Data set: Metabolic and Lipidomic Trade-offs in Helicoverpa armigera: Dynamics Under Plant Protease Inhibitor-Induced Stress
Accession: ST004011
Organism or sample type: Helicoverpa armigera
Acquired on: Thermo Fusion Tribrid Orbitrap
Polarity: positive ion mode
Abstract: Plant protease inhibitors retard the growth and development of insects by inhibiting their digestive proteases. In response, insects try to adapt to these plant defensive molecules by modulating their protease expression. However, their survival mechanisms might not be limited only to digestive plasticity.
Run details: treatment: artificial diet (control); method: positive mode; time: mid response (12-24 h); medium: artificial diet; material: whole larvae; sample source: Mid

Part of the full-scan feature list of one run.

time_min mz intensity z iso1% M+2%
0.55 354.1272 1.3e6 1 16 -
0.55 266.1580 1.2e6 1 13 4
0.58 258.1083 1.4e7 1 9 1
0.64 296.0640 8.4e6 1 9 7
0.64 321.1289 1.3e6 1 11 7
0.67 277.1029 8.5e6 1 10 7
0.71 285.0981 1.5e6 1 17 9
0.77 262.2360 1.8e6 1 13 -
0.86 290.2670 5.2e6 1 17 1
0.86 552.3263 2.4e6 1 31 -
0.86 367.1857 1.2e6 1 20 7
0.89 443.3086 2.0e6 1 26 3
0.89 554.3419 1.2e6 1 31 -
0.92 443.2300 3.4e6 1 30 4
0.95 387.1776 7.9e6 1 23 3
0.95 425.1334 7.5e6 1 24 7
0.95 425.2980 6.0e6 1 26 3
0.95 369.2013 2.2e6 1 20 7
0.95 404.2040 1.7e6 1 24 -
0.98 502.2880 3.1e6 1 27 4
0.98 295.2247 3.1e6 1 20 2
0.98 475.2772 1.1e6 1 23 -
1.01 534.3157 3.9e6 1 27 -
1.04 536.3314 3.9e6 1 27 5
1.07 274.2634 3.6e6 1 18 -
1.07 393.2834 3.0e6 1 23 -
1.07 376.2569 1.7e6 1 23 -
1.07 362.3240 1.6e6 1 19 -
1.10 318.2980 4.4e7 1 20 2
1.10 274.2601 1.3e6 1 13 -
1.13 274.2722 5.1e8 1 18 1
1.13 415.2087 1.4e6 1 28 -
1.13 296.2537 1.4e6 1 18 -
1.15 274.2652 2.6e6 1 17 -
1.15 275.2711 1.6e6 - - -
1.21 316.2824 1.4e6 1 19 -
1.27 254.2462 1.2e6 1 17 -
1.30 288.2877 9.5e6 1 18 1
1.30 272.2570 7.3e6 1 16 -
1.30 425.2982 6.4e6 1 26 3
1.30 290.2670 3.5e6 1 19 1
1.30 256.2618 2.7e6 1 18 -
1.30 407.2878 2.6e6 1 24 3
1.30 595.2842 1.3e6 1 32 7
1.33 447.2801 1.5e6 1 26 4
1.36 279.2299 4.1e6 1 19 2
1.36 297.2404 3.1e6 1 19 2
1.36 353.2065 2.9e6 1 19 8
1.36 520.2638 2.7e6 1 29 5
1.36 286.3085 1.8e6 1 20 -
1.36 315.2508 1.2e6 1 20 -
1.39 337.2326 1.3e7 1 20 2
1.39 392.2518 1.7e6 1 23 3
1.39 277.2142 1.2e6 1 20 3
1.42 335.2171 3.6e6 1 20 2
1.42 351.1909 2.7e6 1 18 8
1.45 295.2248 2.7e6 - - -
1.45 330.2617 1.3e6 1 20 -
1.54 492.3053 2.4e6 1 26 5
1.57 538.3470 1.2e6 1 27 -
1.60 346.3292 1.3e7 1 21 2
1.63 302.3033 1.8e8 1 20 2
1.63 427.3138 1.6e6 1 28 -
1.66 597.2996 4.1e6 1 31 6
1.69 542.3204 5.8e6 1 30 5
1.69 337.2714 3.1e6 1 26 2
1.69 478.2896 1.9e6 1 24 4
1.69 854.5467 1.8e6 1 44 -
1.69 819.6174 1.7e6 1 49 13
1.72 518.3211 2.0e8 1 29 5
1.72 540.3026 1.6e7 1 29 5
1.72 556.2764 5.1e6 1 29 6
1.72 993.5879 2.5e6 1 53 17
1.72 836.5362 1.4e6 1 45 15
1.72 1035.6346 1.3e6 1 61 20
1.75 476.2741 4.6e7 1 25 4
1.75 522.2787 1.8e7 1 27 4
1.75 335.2557 2.2e6 1 17 -
1.75 518.3032 1.7e6 1 20 -
1.75 951.5413 1.2e6 1 45 17
1.78 468.3054 1.2e7 1 23 3
1.78 258.2773 5.2e6 1 19 1
1.78 856.5623 2.9e6 1 49 12
1.78 579.2891 2.7e6 1 30 7
1.78 498.2558 2.2e6 1 23 -
1.81 407.2876 3.4e6 1 24 4
1.81 478.3182 1.4e6 1 41 6
1.84 316.3188 3.4e6 - - -
1.84 506.3208 2.4e6 1 28 6
1.84 480.3052 1.3e6 1 27 -
1.87 357.2723 4.8e6 1 22 2
1.87 379.2541 1.5e6 1 20 3
1.90 372.3082 1.2e6 1 26 -
1.96 300.2876 2.6e6 1 20 -
1.96 516.3033 2.0e6 1 25 -
1.99 494.3209 1.8e7 1 25 4
1.99 393.2584 1.7e6 1 24 2
1.99 353.2661 1.2e6 1 25 2
2.09 301.1389 2.6e6 1 18 1
2.12 277.2145 2.4e6 1 20 2
2.12 317.2064 1.5e6 1 19 -
2.12 279.2302 1.2e6 1 20 -
2.15 351.2481 5.3e6 1 21 2
2.15 485.2870 2.3e6 1 34 -
2.15 502.3136 1.5e6 1 33 -
2.18 311.2564 1.9e6 1 27 -
2.18 295.2252 1.4e6 1 18 -
2.18 383.2886 1.3e6 1 24 -
2.21 542.3214 3.7e7 1 33 5
2.21 1061.6551 1.6e7 1 49 17
2.21 558.2955 7.5e6 1 26 -
2.21 801.9886 3.6e6 2 49 -
2.21 520.3058 2.1e6 - - -
2.21 836.5399 1.9e6 - - -
2.24 520.3639 5.6e6 - - -
2.24 482.3239 2.8e6 1 25 -
2.24 520.3769 2.1e6 - - -
2.24 1051.1609 1.8e6 2 68 -
2.24 523.8787 1.3e6 - - -
2.27 520.3406 1.1e9 1 29 5
2.27 502.3296 3.5e6 1 27 -
2.30 1039.6731 7.3e7 1 58 21
2.30 520.3179 9.0e6 1 30 4
2.30 520.3113 2.8e6 1 27 14
2.30 521.3196 2.7e6 1 15 -
2.33 478.2932 1.4e8 1 26 4
2.33 997.6262 3.1e7 1 54 17
2.33 337.2738 6.7e6 1 26 3
2.35 955.5796 7.7e6 1 57 21
2.35 1019.6087 2.4e6 - - -
2.38 500.2754 2.3e6 1 21 -
2.41 524.2980 3.5e6 1 29 -
2.41 520.3705 2.5e6 1 30 -
2.44 424.3423 7.8e6 1 24 3
2.50 409.3063 4.6e7 1 25 4
2.50 950.6218 3.4e6 1 58 20
2.50 487.2976 1.9e6 1 31 6
2.50 886.5926 1.4e6 1 53 16
2.53 504.3243 9.9e6 1 33 5
2.53 431.2883 3.2e6 1 33 -
2.58 508.3401 1.9e6 1 30 -
2.67 374.3631 4.3e6 1 25 4
2.67 849.6703 1.4e6 1 50 17
2.70 330.3369 6.9e7 1 22 2
2.82 532.3556 1.9e6 1 36 18
2.82 838.5582 1.4e6 1 46 -
2.94 814.5580 3.2e6 1 54 15
2.94 286.3106 2.5e6 1 21 2
2.97 496.3406 1.5e8 1 26 5
2.97 518.3227 1.5e7 1 26 -
2.97 534.2962 2.5e6 1 28 7
2.97 991.6737 1.4e6 1 59 18
3.00 1013.6556 1.8e6 1 53 -
3.06 356.3525 2.0e7 1 24 2
3.18 400.3423 6.1e6 1 27 3
3.18 407.2883 1.4e6 1 22 -
3.21 385.3063 6.9e6 1 23 3
3.24 544.3378 3.1e7 1 28 4
3.24 560.3116 4.0e6 1 29 5
3.24 612.3253 1.4e6 1 24 -
3.27 1065.6863 7.7e6 1 61 18
3.27 1017.6888 3.6e6 1 58 20
3.27 805.0121 1.8e6 2 96 -
3.27 1039.6707 1.7e6 1 52 -
3.30 522.3332 3.0e6 1 29 -
3.30 504.3454 1.5e6 1 29 -
3.33 522.3561 5.2e8 1 29 5
3.33 1043.7041 1.8e7 1 55 19
3.33 454.2931 2.6e6 1 16 -
3.36 480.3087 4.4e7 1 25 4
3.36 1001.6574 5.4e6 1 62 17
3.36 339.2894 2.4e6 1 20 -
3.36 1023.6394 1.9e6 1 58 17
3.36 959.6109 1.2e6 1 47 17
3.42 502.2915 1.6e6 1 26 -
3.54 426.3580 1.3e7 1 27 4
3.54 309.2425 3.9e6 1 20 2
3.54 277.2163 1.4e6 1 22 -
3.57 411.3220 1.2e7 1 26 3
3.57 433.3039 2.1e6 1 27 4
3.66 485.2901 2.8e7 1 32 5
3.66 502.3167 2.2e7 1 32 -
3.66 337.2010 1.2e6 1 27 -
3.69 1006.6390 5.4e6 1 61 23
3.69 530.3479 4.5e6 1 33 -
3.69 548.3714 3.8e6 1 33 6
3.69 1028.6210 3.5e6 1 66 22
3.72 507.2721 7.7e6 1 31 -
3.81 324.2898 1.4e6 1 19 2
3.87 510.3558 4.0e6 1 29 4
4.05 523.2459 4.4e6 1 32 5
4.05 529.3274 1.3e6 1 29 9
4.35 402.3944 2.2e6 1 26 4
4.41 358.3682 3.6e7 1 24 3
4.44 534.4521 3.3e6 1 35 7
4.56 377.2664 1.9e6 1 23 3
4.68 279.2319 1.9e6 1 20 2
4.68 293.2476 1.4e6 1 19 2
4.71 311.2582 5.2e6 1 21 2
4.77 314.3420 1.2e6 1 22 3
4.80 315.2531 1.4e7 1 20 2
4.80 337.2350 5.5e6 1 19 2
4.80 259.1905 1.8e6 1 17 -
4.80 360.3109 1.2e6 1 21 2
4.92 695.3929 3.4e6 1 42 7
4.92 682.3636 1.4e6 1 39 8
4.95 679.4188 9.7e6 1 43 10
4.95 659.2881 1.9e6 1 40 9
4.98 674.4639 1.6e7 1 42 10
4.98 654.3329 9.2e6 1 37 8
4.98 637.3062 2.1e6 1 35 8
5.01 428.3737 8.3e6 1 27 4
5.04 427.3036 5.7e6 1 24 3
5.07 550.3874 1.2e6 1 29 6
5.19 524.3717 1.4e7 1 29 5
5.19 546.3537 3.9e6 1 27 4
5.25 601.3718 3.2e6 1 36 8
5.25 596.4165 2.3e6 1 35 8
5.38 563.3495 1.2e6 1 31 5
5.53 428.4099 7.7e6 1 29 4
5.62 353.2663 3.1e6 1 20 2
5.68 313.2738 1.3e6 1 21 -
5.71 560.4314 1.8e6 1 39 7
5.74 532.4003 1.0e7 1 34 7
5.74 437.3417 7.3e6 1 33 5
5.74 455.3523 6.4e6 1 32 6
5.83 537.3555 7.4e6 1 36 54
5.89 523.3765 3.4e7 1 35 6
5.92 423.3627 3.4e7 1 32 5
5.92 441.3731 1.1e7 1 33 6
5.92 405.3519 7.6e6 1 32 5
5.92 518.4213 4.1e6 1 35 7
5.92 545.4319 2.8e6 1 34 6
5.92 501.3944 2.8e6 1 34 7
5.92 379.2822 1.9e6 1 24 3
5.99 546.4524 1.7e6 1 35 7
6.39 516.4053 2.0e6 1 34 6
6.39 421.3468 1.3e6 1 33 5
6.42 521.3606 2.1e6 1 33 -
6.81 456.4052 2.7e6 1 29 4
6.84 455.3348 5.3e6 1 25 4
6.84 814.5603 1.6e6 1 45 -
6.84 527.3372 1.3e6 1 35 6
6.90 703.5264 1.4e6 1 44 9
7.11 816.5758 3.4e6 1 46 13
7.11 838.5578 2.0e6 1 47 15
7.17 434.3634 2.8e7 1 29 4
7.17 439.3184 7.3e6 1 29 4
7.17 455.2930 1.6e6 1 26 4
7.20 456.4415 2.4e7 1 31 5
7.20 357.3154 1.3e7 1 28 4
7.20 339.3048 4.0e6 1 26 3
7.36 381.2978 3.7e6 1 24 3
7.48 703.5266 1.4e6 1 47 -
7.72 391.2844 1.3e6 1 25 3
7.75 546.3464 2.0e6 1 32 5
7.75 925.5211 1.3e6 1 51 16
7.78 705.5421 1.3e6 1 44 10
7.93 796.5496 1.7e6 1 50 -
7.99 798.5652 2.4e6 1 47 -
8.12 528.4992 1.9e6 1 35 6
8.39 484.4731 1.0e8 1 34 5
8.49 615.4602 5.5e6 1 41 -
8.49 610.5048 4.2e6 1 42 -
8.49 632.3952 2.7e6 1 44 11
8.49 617.4765 2.2e6 1 42 8
8.49 705.5422 1.5e6 1 49 -
8.49 575.4676 1.5e6 1 36 -
8.49 615.3688 1.4e6 1 44 10
8.49 666.5311 1.2e6 1 46 -
8.52 932.6260 1.2e6 1 66 -
8.55 668.5470 2.2e6 1 46 11
8.61 934.6419 3.2e7 1 61 20
8.61 675.6771 9.3e6 1 48 13
8.61 338.3419 7.6e6 1 25 2
8.61 939.5963 7.3e6 1 60 20
8.64 955.5708 1.2e6 1 63 23
8.67 673.5022 4.9e6 1 43 10
8.67 635.5001 1.8e6 1 42 8
8.74 431.1791 3.4e7 1 29 4
8.74 707.5578 1.6e6 1 49 11
8.77 798.5653 4.3e6 1 54 -
8.77 800.5816 2.0e6 1 51 -
8.77 661.5158 1.5e6 1 40 -
8.92 381.3728 3.8e6 1 26 4
8.95 687.5317 2.0e7 1 45 10
8.98 709.5133 2.2e6 1 43 11
9.01 556.5305 2.6e6 1 37 7
9.04 586.5047 1.2e6 1 35 7
9.07 612.5204 2.6e6 1 37 7
9.20 736.4919 1.3e6 1 45 11
9.20 617.4758 1.3e6 1 40 -
9.23 502.4259 1.9e7 1 35 6
9.23 507.3810 5.0e6 1 35 6
9.23 425.3779 2.3e6 1 32 5
9.26 778.5389 9.0e6 1 50 13
9.26 530.4571 1.4e6 1 44 7
9.35 649.5022 1.2e6 1 41 9
9.38 556.5305 5.3e6 1 38 8
9.41 800.5808 4.7e6 1 48 -
9.41 675.5178 4.0e6 1 41 10
9.41 670.5625 1.2e6 1 41 9
9.44 559.4726 5.0e6 1 40 8
9.48 599.4652 5.3e6 1 41 8
9.51 673.5285 4.8e6 1 42 10
9.51 577.4832 2.9e6 1 39 7
9.60 728.5232 3.1e6 1 45 15
9.63 653.4758 1.4e6 1 50 -
9.66 512.5045 3.7e8 1 35 6
9.66 663.5313 7.2e6 1 39 9
9.66 513.4892 1.7e6 - - -
9.66 685.5135 1.3e6 1 49 -
9.69 689.5471 1.2e7 1 48 10
9.69 512.4799 2.2e6 1 47 -
9.69 512.5269 1.7e6 - - -
9.69 534.4862 1.5e6 1 38 -
9.69 512.5338 1.3e6 - - -
9.72 512.4953 4.0e6 - - -
9.78 804.5549 1.2e7 1 54 14
9.78 711.5291 3.5e6 1 42 11
9.78 776.5214 1.8e6 1 49 -
9.78 826.5369 1.4e6 1 57 16
9.81 754.5389 1.5e7 1 46 13
9.81 431.3522 1.3e7 1 29 5
9.81 760.4896 4.1e6 1 44 -
9.81 633.4971 2.7e6 1 36 9
9.81 597.4496 2.1e6 1 35 -
9.81 453.3342 1.4e6 1 32 -
9.81 782.4708 1.2e6 1 52 -
9.84 738.5077 5.7e7 1 45 12
9.90 780.5553 4.1e8 1 48 13
9.90 592.4940 5.0e6 1 39 -
9.90 870.5240 2.4e6 1 57 18
9.90 852.5608 2.4e6 1 48 17
9.90 803.0380 2.2e6 1 15 -
9.93 675.5442 3.8e7 1 40 9
9.93 802.5363 3.1e7 1 51 8
9.93 697.5263 3.5e6 1 34 7
9.93 665.5471 2.0e6 1 45 -
9.93 781.5146 1.2e6 1 27 -
9.96 594.5100 5.7e6 1 40 -
9.96 780.5218 2.7e6 1 50 12
9.99 409.4042 3.1e6 1 35 6
10.02 584.5617 2.2e6 1 37 9
10.06 535.4725 3.1e6 1 36 8
10.12 764.5445 3.1e6 1 44 10
10.12 553.4832 2.4e6 1 36 7
10.12 688.4919 1.5e6 1 43 10
10.12 687.5443 1.5e6 1 44 -
10.15 650.5362 8.7e6 1 45 9
10.15 279.2319 1.2e6 1 20 -
10.19 596.5256 6.2e6 1 42 9
10.19 601.4809 6.0e6 1 40 8
10.19 579.4989 5.7e6 1 40 9
10.19 655.4915 5.3e6 1 41 7
10.19 717.5549 4.5e6 1 44 11
10.19 878.5762 2.8e6 1 48 18
10.19 691.5627 1.8e6 1 48 11
10.22 768.5547 5.4e6 1 48 15
10.25 742.5390 6.1e6 1 43 10
10.25 575.4665 2.4e6 - - -
10.25 786.5281 2.0e6 1 53 13
10.28 752.5211 3.6e6 1 45 -
10.28 526.5198 1.4e6 1 37 -
10.31 730.5392 4.4e7 1 44 12
10.31 613.4810 1.4e6 1 49 -
10.34 561.4883 8.9e6 1 45 8
10.34 778.5369 3.1e6 1 45 -
10.34 608.5255 2.7e6 1 43 10
10.34 396.4202 2.4e6 1 27 -
10.34 591.4990 2.1e6 - - -
10.34 677.5606 1.8e6 1 44 11
10.34 573.4884 1.4e6 1 43 -
10.37 762.5053 7.5e6 1 42 -
10.37 659.5125 3.2e6 1 34 -
10.37 736.4899 2.3e6 1 43 -
10.37 740.4845 1.6e6 - - -
10.37 802.5964 1.3e6 1 49 -
10.40 740.5232 2.3e8 1 44 12
10.40 756.5541 8.6e7 1 47 -
10.40 714.5075 7.5e7 1 44 11
10.40 806.5706 6.1e6 1 50 12
10.40 832.5855 1.4e6 1 59 -
10.43 782.6136 1.0e7 - - -
10.43 689.5595 6.7e6 1 34 -
10.43 794.0607 2.8e6 - - -
10.43 551.4676 2.0e6 1 39 -
10.43 764.5228 1.3e6 - - -
10.46 782.5705 1.6e9 1 49 13
10.46 776.1178 1.5e6 - - -
10.46 599.5037 1.4e6 - - -
10.49 758.5605 9.9e6 1 18 -
10.49 782.5162 5.2e6 - - -
10.49 782.5041 2.6e6 1 58 -
10.49 789.1029 1.5e6 - - -
10.52 782.5376 2.1e7 1 44 9
10.52 782.5289 1.5e7 1 63 13
10.52 783.5301 6.5e6 1 29 -
10.52 782.6255 3.0e6 - - -
10.52 793.5582 2.5e6 - - -
